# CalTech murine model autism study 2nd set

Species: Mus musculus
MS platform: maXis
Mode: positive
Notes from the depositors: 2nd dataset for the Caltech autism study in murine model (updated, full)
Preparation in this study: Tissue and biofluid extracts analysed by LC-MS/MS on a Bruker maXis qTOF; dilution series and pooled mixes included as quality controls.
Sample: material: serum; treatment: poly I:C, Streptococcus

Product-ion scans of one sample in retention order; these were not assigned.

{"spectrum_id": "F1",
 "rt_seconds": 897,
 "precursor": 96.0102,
 "peaks": [[78.0015, 4.3], [81.9387, 5.0], [82.9990, 4.0], [86.0061, 9.0], [87.0048, 100.0], [87.1220, 3.9], [88.9508, 2.8], [90.9491, 2.4], [92.9468, 3.5], [96.0101, 83.3]]}

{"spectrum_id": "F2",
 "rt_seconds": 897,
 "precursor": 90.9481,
 "peaks": [[79.9976, 10.6], [87.0062, 100.0], [87.5066, 9.3], [90.9488, 18.9]]}

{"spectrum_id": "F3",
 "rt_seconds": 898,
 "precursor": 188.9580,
 "peaks": [[74.9527, 21.0], [90.9477, 15.3], [97.9691, 18.0], [105.9350, 14.4], [113.9652, 16.8], [114.9692, 24.5], [118.9427, 29.1], [119.9354, 15.9], [119.9511, 38.6], [120.9497, 22.2], [123.9467, 30.5], [128.9516, 70.9], [135.9447, 36.5], [136.9554, 52.1], [141.9629, 19.8], [145.9296, 26.3], [146.9598, 12.6], [153.9585, 16.5], [159.9689, 30.8], [160.9703, 17.4], [163.9407, 86.5], [181.9497, 100.0]]}

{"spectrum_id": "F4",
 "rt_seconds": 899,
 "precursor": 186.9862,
 "peaks": [[74.9551, 19.3], [90.9445, 14.0], [105.9364, 28.7], [107.9517, 11.1], [114.9714, 33.6], [117.9811, 15.3], [118.9434, 33.1], [119.9503, 20.5], [119.9726, 14.0], [123.9452, 10.9], [124.9470, 10.7], [128.9517, 24.5], [135.9481, 21.0], [136.9564, 11.5], [145.9328, 30.6], [146.9610, 11.9], [153.9534, 24.3], [154.9612, 12.2], [159.9701, 30.6], [161.9459, 11.7], [163.9409, 68.1], [181.9510, 100.0]]}

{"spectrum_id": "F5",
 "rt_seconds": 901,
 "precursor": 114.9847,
 "peaks": [[74.9353, 2.6], [80.9971, 2.2], [88.9540, 2.1], [90.0018, 4.3], [90.9481, 100.0], [99.0096, 3.6], [100.9452, 25.0], [103.9562, 2.8], [106.9633, 2.1], [108.9593, 20.6], [109.9583, 2.8]]}

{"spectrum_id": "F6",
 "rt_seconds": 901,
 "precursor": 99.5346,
 "peaks": [[78.0009, 8.1], [86.0050, 3.0], [87.0053, 100.0], [89.0034, 2.3], [90.9489, 7.5], [96.0107, 63.5], [97.0117, 3.1]]}

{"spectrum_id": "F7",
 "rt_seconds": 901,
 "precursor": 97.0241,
 "peaks": [[78.0017, 8.1], [86.0065, 19.4], [87.0051, 100.0], [87.0715, 2.4], [88.0053, 3.5], [90.9487, 16.5], [94.9985, 3.2], [95.0127, 10.8], [95.0839, 3.6]]}
